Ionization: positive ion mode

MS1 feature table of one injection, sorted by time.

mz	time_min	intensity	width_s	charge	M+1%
704.695	15.40	3.0e1	6	-	-
559.500	15.40	2.2e1	3	-	-
714.680	15.40	1.8e1	8	-	-
406.330	15.40	1.2e1	5	-	-
646.628	15.41	5.7e1	12	-	-
243.886	15.41	3.9e1	7	-	-
644.602	15.41	3.8e1	12	-	-
561.516	15.41	3.4e1	8	-	-
103.956	15.41	2.3e1	11	-	-
182.964	15.42	5.8e1	18	-	-
595.599	15.42	3.8e1	10	-	-
631.590	15.42	2.6e1	7	-	-
601.537	15.42	2.3e1	4	-	-
618.585	15.42	7.2e1	4	-	-
622.619	15.42	7.0e1	10	-	-
494.466	15.42	5.9e1	8	-	-
496.483	15.42	5.7e1	7	-	-
535.511	15.42	3.8e1	3	-	-
525.509	15.42	3.7e1	16	-	-
718.724	15.42	2.0e1	3	-	-
636.627	15.43	7.0e1	15	1	44
628.559	15.43	2.8e1	5	-	-
428.430	15.43	1.0e1	5	-	-
574.534	15.44	6.5e1	5	-	-
186.983	15.44	4.5e1	3	-	-
644.609	15.44	4.2e1	4	-	-
635.624	15.44	3.5e1	4	-	-
657.608	15.44	1.5e1	5	-	-
502.440	15.44	1.2e1	5	-	-
539.541	15.45	3.6e1	7	-	-
528.551	15.45	3.3e1	3	-	-
468.449	15.45	2.8e1	3	-	-
625.654	15.45	2.7e1	4	-	-
165.988	15.45	2.6e1	3	-	-
601.553	15.45	2.2e1	4	-	-
654.571	15.45	1.5e1	4	-	-
707.498	15.45	1.3e1	10	-	-
632.613	15.46	6.5e1	5	1	46
662.633	15.46	4.9e1	7	-	-
563.525	15.46	4.3e1	2	-	-
480.459	15.46	3.0e1	3	-	-
663.646	15.46	2.8e1	4	-	-
510.497	15.47	7.2e1	12	-	-
567.562	15.47	4.1e1	7	-	-
369.293	15.47	3.3e1	7	-	-
698.650	15.47	2.4e1	6	-	-
648.633	15.47	6.1e1	11	-	-
520.484	15.47	5.6e1	7	-	-
664.656	15.47	5.0e1	7	-	-
660.631	15.47	4.8e1	11	-	-
595.590	15.47	3.6e1	4	-	-
645.601	15.47	3.4e1	6	-	-
471.332	15.47	2.3e1	9	-	-
427.309	15.47	2.3e1	4	-	-
728.709	15.47	1.6e1	5	-	-
472.471	15.47	1.4e1	9	-	-
383.275	15.48	4.8e1	9	-	-
638.641	15.49	5.0e1	4	-	-
607.586	15.49	4.0e1	6	-	-
143.068	15.49	3.5e1	10	-	-
661.641	15.49	3.4e1	6	-	-
541.539	15.49	3.1e1	7	-	-
470.463	15.49	2.5e1	7	-	-
675.650	15.49	2.3e1	3	-	-
530.472	15.49	2.1e1	9	-	-
117.960	15.49	2.0e1	5	-	-
513.512	15.49	2.0e1	9	-	-
531.364	15.49	1.5e1	4	-	-
711.643	15.49	1.5e1	4	-	-
715.663	15.49	1.3e1	3	-	-
746.741	15.49	1.2e1	5	-	-
606.599	15.50	7.3e1	4	-	-
602.554	15.50	6.5e1	6	-	-
480.450	15.50	4.9e1	8	-	-
617.574	15.50	3.5e1	5	-	-
704.682	15.50	3.2e1	4	-	-
547.501	15.50	2.8e1	7	-	-
718.714	15.50	2.6e1	11	-	-
442.432	15.50	1.6e1	6	-	-
140.992	15.51	5.9e1	16	-	-
537.518	15.51	4.5e1	6	-	-
523.494	15.51	3.5e1	6	-	-
625.644	15.51	3.0e1	6	-	-
716.684	15.51	2.1e1	4	-	-
710.645	15.51	2.0e1	5	-	-
722.762	15.51	1.6e1	4	-	-
634.624	15.52	6.4e1	5	-	-
676.668	15.52	5.1e1	6	-	-
577.544	15.52	4.6e1	14	-	-
589.554	15.52	3.4e1	5	-	-
684.640	15.52	3.3e1	6	-	-
518.463	15.52	3.2e1	7	-	-
655.603	15.52	2.6e1	4	-	-
659.629	15.52	2.2e1	4	-	-
101.963	15.52	1.6e1	4	-	-
650.655	15.53	6.3e1	14	-	-
593.577	15.53	4.5e1	4	-	-
575.533	15.53	3.8e1	10	-	-
680.685	15.53	2.5e1	4	-	-
114.015	15.53	2.2e1	12	-	-
586.531	15.53	4.8e1	7	-	-
165.987	15.53	3.1e1	9	-	-
636.636	15.54	6.2e1	4	-	-
553.542	15.54	5.0e1	6	-	-
652.663	15.54	4.8e1	4	-	-
688.661	15.54	3.8e1	6	-	-
545.491	15.54	1.6e1	4	-	-
539.525	15.55	5.4e1	8	-	-
638.648	15.55	5.0e1	6	-	-
649.640	15.55	3.6e1	5	-	-
569.580	15.55	3.3e1	7	-	-
499.507	15.55	2.9e1	11	-	-
598.628	15.55	2.0e1	6	-	-
717.684	15.55	1.4e1	3	-	-
514.523	15.56	3.1e1	4	-	-
633.618	15.56	2.8e1	5	-	-
551.537	15.57	4.4e1	3	-	-
186.980	15.57	4.3e1	17	-	-
656.601	15.57	3.8e1	4	-	-
690.673	15.57	3.7e1	14	1	63
427.295	15.57	2.9e1	4	-	-
595.584	15.58	5.0e1	5	-	-
558.507	15.58	3.6e1	6	-	-
615.563	15.58	3.1e1	4	-	-
667.643	15.58	2.3e1	4	-	-
585.613	15.58	1.9e1	5	-	-
512.513	15.58	5.7e1	3	-	-
494.474	15.58	4.7e1	4	-	-
674.640	15.58	4.6e1	5	-	-
623.608	15.58	3.8e1	5	-	-
647.614	15.58	3.7e1	12	-	-
243.888	15.58	3.5e1	4	-	-
675.655	15.58	2.7e1	5	-	-
504.452	15.58	2.6e1	6	-	-
138.977	15.58	2.6e1	8	-	-
101.005	15.58	2.0e1	5	-	-
245.883	15.58	1.3e1	3	-	-
565.547	15.59	5.8e1	21	-	-
532.479	15.59	5.0e1	16	-	-
686.644	15.59	4.0e1	8	-	-
497.486	15.59	3.0e1	11	-	-
557.574	15.59	1.8e1	4	-	-
355.275	15.59	1.5e1	3	-	-
157.083	15.60	7.2e1	29	-	-
496.479	15.60	5.6e1	13	-	-
525.525	15.60	3.6e1	9	-	-
684.632	15.60	3.5e1	6	-	-
639.646	15.60	3.5e1	7	-	-
584.594	15.60	3.3e1	4	-	-
468.447	15.60	2.7e1	7	-	-
100.955	15.60	1.9e1	9	-	-
722.741	15.60	1.8e1	4	-	-
625.522	15.60	1.3e1	4	-	-
579.562	15.61	5.6e1	3	-	-
482.462	15.61	4.5e1	5	-	-
523.501	15.61	4.3e1	5	-	-
511.498	15.61	3.5e1	16	-	-
142.988	15.61	3.1e1	7	-	-
223.990	15.61	3.0e1	3	-	-
677.671	15.61	2.8e1	5	-	-
705.718	15.61	2.0e1	4	-	-
713.674	15.61	1.3e1	4	-	-
496.485	15.62	4.9e1	7	-	-
492.447	15.62	3.0e1	13	-	-
158.966	15.62	2.4e1	3	-	-
530.470	15.62	2.4e1	4	-	-
701.650	15.62	2.2e1	10	-	-
593.586	15.63	4.9e1	5	-	-
635.631	15.63	4.7e1	7	-	-
614.559	15.63	4.2e1	5	-	-
704.687	15.63	3.5e1	5	-	-
689.670	15.63	3.5e1	11	-	-
654.586	15.63	2.4e1	4	-	-
681.666	15.63	1.6e1	4	-	-
430.894	15.63	1.1e1	4	-	-
610.609	15.64	6.8e1	10	-	-
607.591	15.64	5.0e1	6	-	-
512.521	15.64	4.8e1	5	-	-
672.633	15.64	4.3e1	3	-	-
569.585	15.64	3.5e1	3	-	-
528.551	15.64	3.5e1	6	-	-
670.631	15.64	3.5e1	7	-	-
486.495	15.64	1.9e1	9	-	-
648.643	15.64	7.0e1	5	-	-
579.569	15.64	5.3e1	4	-	-
659.625	15.64	3.9e1	7	-	-
527.528	15.64	3.1e1	8	-	-
716.680	15.64	2.9e1	7	-	-
708.712	15.64	2.4e1	4	-	-
707.703	15.64	1.9e1	4	-	-
442.443	15.64	1.0e1	4	-	-
146.980	15.65	3.4e1	14	-	-
544.484	15.65	2.8e1	4	-	-
472.483	15.65	2.2e1	9	-	-
746.730	15.65	1.9e1	5	-	-
744.726	15.65	1.6e1	3	-	-
545.472	15.65	1.6e1	4	-	-
610.620	15.66	6.7e1	6	-	-
141.977	15.66	6.1e1	4	-	-
546.501	15.66	5.6e1	3	-	-
600.531	15.66	4.8e1	6	-	-
652.671	15.66	4.7e1	6	-	-
678.683	15.66	4.3e1	8	-	-
535.494	15.66	3.4e1	5	-	-
601.545	15.66	3.3e1	4	-	-
624.631	15.67	7.3e1	15	-	-
660.636	15.67	5.4e1	6	-	-
589.539	15.67	4.9e1	6	-	-
692.696	15.67	3.9e1	4	-	-
656.594	15.67	3.7e1	4	-	-
499.500	15.67	2.5e1	5	-	-
748.743	15.67	2.3e1	7	-	-
734.738	15.67	2.0e1	4	-	-
506.467	15.68	4.7e1	8	-	-
663.657	15.68	3.9e1	8	-	-
556.565	15.68	3.6e1	9	-	-
645.610	15.68	3.4e1	7	-	-
695.660	15.68	1.9e1	5	-	-
721.730	15.68	1.6e1	5	-	-
512.512	15.69	7.1e1	3	-	-
664.661	15.69	5.8e1	11	-	-
539.531	15.69	4.7e1	5	-	-
504.456	15.69	2.1e1	4	-	-
519.469	15.69	1.9e1	5	-	-
265.966	15.69	1.6e1	4	-	-
631.589	15.69	4.5e1	5	-	-
672.646	15.69	4.3e1	9	-	-
682.645	15.69	3.4e1	5	-	-
561.516	15.69	3.2e1	13	-	-
468.455	15.69	3.1e1	8	-	-
601.523	15.69	2.3e1	4	-	-
673.629	15.69	2.0e1	4	-	-
722.660	15.69	1.4e1	5	-	-
575.535	15.70	3.8e1	6	-	-
617.590	15.70	3.4e1	5	-	-
530.462	15.70	2.7e1	4	-	-
705.695	15.70	2.5e1	5	-	-
682.616	15.70	2.0e1	5	-	-
487.358	15.70	2.0e1	4	-	-
709.662	15.70	1.5e1	5	-	-
750.715	15.70	1.1e1	4	-	-
676.660	15.71	5.2e1	2	-	-
539.524	15.71	4.6e1	6	-	-
145.954	15.71	3.6e1	11	-	-
659.623	15.71	3.4e1	4	-	-
143.066	15.71	3.3e1	4	-	-
675.639	15.71	3.3e1	4	-	-
101.504	15.71	2.4e1	4	-	-
712.672	15.71	2.3e1	11	-	-
699.660	15.71	1.6e1	4	-	-
114.013	15.71	1.4e1	10	-	-
546.494	15.72	5.9e1	5	-	-
525.506	15.72	4.1e1	11	-	-
541.545	15.72	3.1e1	3	-	-
492.458	15.72	2.9e1	5	-	-
619.418	15.72	1.8e1	3	-	-
717.703	15.72	1.6e1	7	-	-
453.772	15.72	1.4e1	5	-	-
508.482	15.73	7.3e1	36	-	-
646.625	15.73	7.0e1	6	-	-
652.644	15.73	5.9e1	4	-	-
553.549	15.73	5.8e1	12	-	-
577.545	15.73	5.1e1	12	-	-
649.635	15.73	4.8e1	12	-	-
678.691	15.73	4.3e1	4	-	-
688.670	15.73	4.3e1	8	-	-
528.535	15.73	3.7e1	5	-	-
724.677	15.73	1.9e1	12	-	-
499.509	15.73	1.7e1	3	-	-
184.983	15.74	6.7e1	8	-	-
581.567	15.74	5.1e1	6	-	-
651.650	15.74	4.2e1	7	-	-
677.681	15.74	2.7e1	9	-	-
720.724	15.74	2.5e1	4	-	-
630.585	15.75	6.1e1	14	-	-
600.540	15.75	5.7e1	15	-	-
141.980	15.75	4.6e1	4	-	-
611.617	15.75	4.5e1	11	-	-
182.965	15.75	4.2e1	6	-	-
615.549	15.75	3.0e1	12	-	-
528.544	15.75	3.0e1	4	-	-
129.984	15.75	1.2e1	5	-	-
534.499	15.75	7.2e1	18	-	-
616.567	15.75	6.5e1	4	-	-
629.578	15.75	2.6e1	6	-	-
142.990	15.75	2.4e1	6	-	-
313.238	15.75	1.3e1	5	-	-
658.610	15.76	5.2e1	4	-	-
586.527	15.76	5.0e1	10	-	-
691.690	15.76	3.2e1	5	-	-
570.593	15.76	3.0e1	4	-	-
543.559	15.76	1.9e1	5	-	-
487.346	15.76	1.3e1	3	-	-
101.964	15.76	1.3e1	4	-	-
479.436	15.76	1.1e1	5	-	-
520.481	15.77	6.3e1	12	1	44
567.564	15.77	5.8e1	16	-	-
572.518	15.77	4.2e1	7	-	-
583.587	15.77	4.2e1	5	-	-
637.630	15.77	4.1e1	6	-	-
527.533	15.77	3.0e1	5	-	-
599.520	15.77	1.9e1	5	-	-
635.619	15.78	5.6e1	9	-	-
558.490	15.78	3.7e1	3	-	-
158.961	15.78	2.9e1	8	-	-
671.616	15.78	2.4e1	5	-	-
685.626	15.78	2.3e1	3	-	-
545.483	15.78	2.1e1	3	-	-
695.725	15.78	1.5e1	5	-	-
784.759	15.78	1.3e1	5	-	-
574.524	15.79	7.1e1	6	-	-
512.511	15.79	6.7e1	4	-	-
638.651	15.79	6.6e1	6	-	-
637.642	15.79	5.0e1	6	-	-
535.498	15.79	3.9e1	6	-	-
682.621	15.79	3.1e1	5	-	-
509.486	15.79	2.7e1	7	-	-
103.957	15.79	2.4e1	17	-	-
495.473	15.79	2.2e1	3	-	-
585.504	15.79	2.0e1	5	-	-
573.386	15.79	1.5e1	3	-	-
593.575	15.80	5.9e1	12	-	-
614.555	15.80	5.4e1	8	1	60
619.591	15.80	4.9e1	6	-	-
661.639	15.80	4.3e1	9	-	-
657.600	15.80	4.0e1	9	-	-
532.483	15.80	3.7e1	9	-	-
663.654	15.80	3.7e1	4	-	-
413.266	15.80	3.4e1	8	-	-
514.531	15.80	2.9e1	5	-	-
547.503	15.80	2.9e1	7	-	-
339.338	15.80	2.4e1	3	-	-
669.597	15.80	2.1e1	6	-	-
672.621	15.80	4.6e1	6	-	-
395.215	15.80	3.6e1	4	-	-
492.441	15.80	2.8e1	4	-	-
471.344	15.80	1.8e1	7	-	-
397.207	15.80	1.5e1	2	-	-
252.878	15.80	1.2e1	10	-	-
644.604	15.81	6.3e1	12	-	-
621.610	15.81	4.7e1	10	-	-
603.550	15.81	4.6e1	6	-	-
597.615	15.81	3.8e1	6	-	-
478.437	15.81	1.4e1	5	-	-
607.592	15.82	6.7e1	3	-	-
674.651	15.82	5.7e1	9	-	-
609.606	15.82	5.2e1	12	-	-
140.996	15.82	4.1e1	17	-	-
563.535	15.82	3.9e1	2	-	-
110.020	15.82	1.6e1	6	-	-
494.471	15.83	5.1e1	7	-	-
529.362	15.83	4.0e1	6	-	-
141.957	15.83	2.3e1	8	-	-
464.423	15.83	1.6e1	4	-	-
503.417	15.83	1.3e1	4	-	-
399.295	15.83	1.0e1	5	-	-
624.626	15.84	7.2e1	4	-	-
626.633	15.84	4.3e1	5	-	-
484.480	15.84	3.9e1	11	-	-
712.655	15.84	2.7e1	7	-	-
726.668	15.84	2.0e1	6	-	-
617.576	15.85	4.5e1	10	-	-
597.599	15.85	3.6e1	7	-	-
186.976	15.85	3.1e1	9	-	-
611.630	15.85	2.8e1	4	-	-
694.719	15.85	2.2e1	6	-	-
142.988	15.85	1.8e1	5	-	-
114.016	15.85	9.1e0	8	-	-
628.565	15.86	5.3e1	6	-	-
558.500	15.86	4.6e1	22	-	-
441.316	15.86	4.2e1	3	-	-
716.697	15.86	3.8e1	5	-	-
113.013	15.86	3.7e1	11	-	-
339.342	15.86	2.2e1	7	-	-
510.495	15.86	7.3e1	5	-	-
638.637	15.86	6.9e1	7	-	-
593.576	15.86	6.3e1	6	-	-
658.616	15.86	6.2e1	5	-	-
635.628	15.86	5.1e1	6	-	-
541.548	15.86	5.0e1	9	-	-
691.692	15.86	2.1e1	4	-	-
530.454	15.86	2.0e1	5	-	-
485.490	15.86	1.6e1	12	-	-
688.667	15.87	5.3e1	7	1	57
603.559	15.87	4.8e1	13	-	-
561.505	15.87	3.3e1	6	-	-
500.510	15.87	2.1e1	4	-	-
103.954	15.87	1.9e1	9	-	-
105.953	15.87	1.0e1	7	-	-
579.562	15.88	7.0e1	5	-	-
719.686	15.88	1.9e1	6	-	-
697.602	15.88	1.8e1	4	-	-
516.448	15.88	1.7e1	5	-	-
338.341	15.89	5.8e1	7	-	-
565.540	15.89	5.8e1	11	-	-
686.654	15.89	5.5e1	20	-	-
642.586	15.89	4.8e1	6	-	-
537.520	15.89	4.5e1	23	-	-
631.591	15.89	4.2e1	11	-	-
572.512	15.89	4.2e1	5	-	-
